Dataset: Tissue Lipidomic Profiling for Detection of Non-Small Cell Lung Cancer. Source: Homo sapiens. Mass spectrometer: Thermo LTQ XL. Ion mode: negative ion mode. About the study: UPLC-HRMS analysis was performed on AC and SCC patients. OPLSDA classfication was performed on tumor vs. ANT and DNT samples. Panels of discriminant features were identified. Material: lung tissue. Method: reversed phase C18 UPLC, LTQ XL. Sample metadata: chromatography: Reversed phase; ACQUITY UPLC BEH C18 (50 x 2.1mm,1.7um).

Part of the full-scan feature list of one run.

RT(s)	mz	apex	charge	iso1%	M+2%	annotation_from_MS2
830	1173.2900	6.1e5	1	115	105
830	149.0083	3.7e5	-	-	-
830	240.0578	3.4e5	-	-	-
830	224.0267	2.8e5	-	-	-
832	857.6746	5.3e7	1	55	16	SM 42:2;O2, C47H93N2O6P [M+HCOO]-
832	797.6440	1.3e6	1	44	14
832	925.6629	7.5e5	1	57	-
832	776.9591	3.5e5	-	-	-
833	847.6464	9.4e5	1	49	36
833	731.5761	4.0e5	-	-	-
833	857.7604	3.5e5	1	45	-
835	1016.7250	8.5e5	1	60	18
835	834.6221	4.0e5	1	52	-
837	831.6596	1.6e7	1	51	15
837	638.5717	1.8e6	1	44	8
837	860.6381	7.3e5	1	52	15
837	706.5588	4.4e5	1	43	-
837	870.6653	3.4e5	1	57	-
837	777.4608	3.3e5	-	-	-
838	883.6907	1.3e6	1	53	19	SM 44:3;O2, C49H95N2O6P [M+HCOO]-
838	771.6298	3.4e5	1	50	-
838	821.6312	3.2e5	1	51	-
838	112.9806	2.8e5	-	-	-
840	690.6036	2.0e7	1	47	12	C43H80NO5-
840	758.5912	4.4e6	1	48	12
840	680.5749	2.1e6	1	62	35
840	707.5939	5.9e5	1	45	-
840	772.5117	3.9e5	1	37	-
840	644.5933	2.9e5	1	50	-
841	664.5882	6.1e6	1	45	11	C41H78NO5-
841	732.5758	1.4e6	1	49	11
841	654.5591	6.6e5	1	52	32
843	716.6201	3.6e5	1	48	-
846	848.6165	2.9e5	-	-	-
848	854.6728	2.7e6	1	54	16
848	772.5857	1.6e6	1	49	14	PE 38:1, C43H84NO8P [M-H]-
848	798.6019	1.3e6	1	50	15	PE 40:2, C45H86NO8P [M-H]-
848	844.6442	4.4e5	1	44	25
850	822.6021	7.3e5	1	48	-	PE 42:4, C47H86NO8P [M-H]-
851	860.6921	2.2e6	1	26	6
851	637.5885	1.4e6	1	40	8	C39H77N2O4-
851	828.6575	8.6e5	1	45	14
851	705.5757	3.5e5	1	35	-
851	824.6168	3.4e5	1	56	-
853	870.6228	2.1e6	1	53	14
856	844.6072	7.5e6	1	51	14	C46H88NO10P [M-H]-
856	871.6912	1.4e6	1	53	17
856	896.6381	4.3e5	1	51	-
856	710.6309	3.9e5	1	58	-
858	845.6750	4.7e6	1	50	13
858	239.0591	1.9e6	-	-	-
858	223.0276	1.6e6	-	-	-
858	678.6040	1.6e6	1	48	11
858	313.0782	1.6e6	-	-	-
858	165.0397	1.2e6	-	-	-
858	149.0083	4.6e5	-	-	-
858	297.0468	2.9e5	-	-	-
860	922.6920	7.3e5	1	56	19
863	668.5755	4.1e5	1	56	36
863	746.5919	3.6e5	1	45	-
863	896.6759	3.4e5	1	52	-
865	832.6226	1.1e6	1	52	19	C49H88NO7P [M-H]-
865	898.6902	4.8e5	1	59	-
866	146.9374	1.1e6	-	-	-
866	160.8409	1.0e6	-	-	-
866	162.8380	9.8e5	-	-	-
866	164.8350	3.0e5	-	-	-
868	756.5911	1.5e6	1	47	-
868	806.6072	9.4e5	1	51	-
868	782.6069	7.5e5	1	55	16	C45H86NO7P [M-H]-
870	676.6246	6.8e5	1	48	-
870	842.6729	3.0e5	1	49	-
871	650.6089	8.2e5	1	43	-
871	808.6222	7.7e5	1	53	15
873	885.7061	2.0e6	1	59	16	SM 44:2;O2, C49H97N2O6P [M+HCOO]-
873	709.6095	9.0e5	1	39	10
873	858.6246	4.0e5	1	50	-
873	649.5135	3.6e5	-	-	-
873	914.6866	2.8e5	1	61	-
875	692.6192	3.4e7	1	48	12	C43H82NO5-
875	760.6066	5.7e6	1	49	13
875	682.5907	3.6e6	1	48	32
875	581.5258	1.5e6	1	40	9
875	609.5571	1.4e6	1	44	9	C37H73N2O4-
875	774.5262	7.1e5	1	43	-
875	646.6083	5.3e5	1	46	-
875	112.9806	3.2e5	-	-	-
875	705.5989	3.0e5	1	44	-
876	859.6903	2.7e7	1	54	15	SM 42:1;O2, C47H95N2O6P [M+HCOO]-
876	239.0590	1.9e6	-	-	-
876	223.0275	1.7e6	-	-	-
876	165.0396	1.6e6	-	-	-
876	313.0781	1.3e6	-	-	-
876	927.6783	1.0e6	1	57	18
876	849.6622	7.4e5	1	51	46
876	799.6588	6.5e5	1	49	-
876	149.0082	5.5e5	-	-	-
876	297.0466	2.9e5	-	-	-
878	666.6037	3.4e6	1	44	11	C41H80NO5-
878	718.6357	7.8e5	1	65	14
878	734.5913	6.0e5	1	45	-
880	656.5752	3.6e5	1	36	30
881	826.6334	5.3e5	1	53	-
885	800.6176	9.9e5	1	50	15	PE 40:1, C45H88NO8P [M-H]-
885	850.6330	3.0e5	-	-	-
886	856.6888	9.4e5	-	-	-
886	706.6352	3.7e5	-	-	-
888	872.6387	3.2e6	1	51	15	C48H92NO10P [M-H]-
891	239.0592	1.1e6	-	-	-
891	223.0277	8.6e5	-	-	-
891	873.7071	6.5e5	1	49	14
891	313.0784	5.2e5	-	-	-
891	900.7067	3.1e5	1	56	-
893	680.6199	6.9e5	1	52	12
896	810.6388	4.2e5	1	62	-
901	678.6406	7.7e5	1	45	11
906	887.7228	3.9e5	1	48	-
906	720.6515	3.8e5	1	51	-
908	694.6353	3.4e6	1	45	11
908	684.6072	8.6e5	1	42	31
908	762.6230	7.0e5	1	42	12
908	776.5423	3.3e5	1	49	19
911	828.6494	6.7e5	1	48	14	PE 42:1, C47H92NO8P [M-H]-
925	183.8474	4.6e5	-	-	-
928	1011.7642	2.8e5	1	66	24
933	185.8445	2.9e5	-	-	-
935	248.9601	4.0e5	-	-	-
943	197.8071	8.6e5	-	-	-
943	199.8042	4.1e5	-	-	-
982	199.8041	4.4e5	-	-	-
983	195.8101	7.1e5	-	-	-
987	197.8071	8.9e5	-	-	-
988	299.9189	3.7e5	1	14	-
1005	248.9601	6.9e5	-	-	-
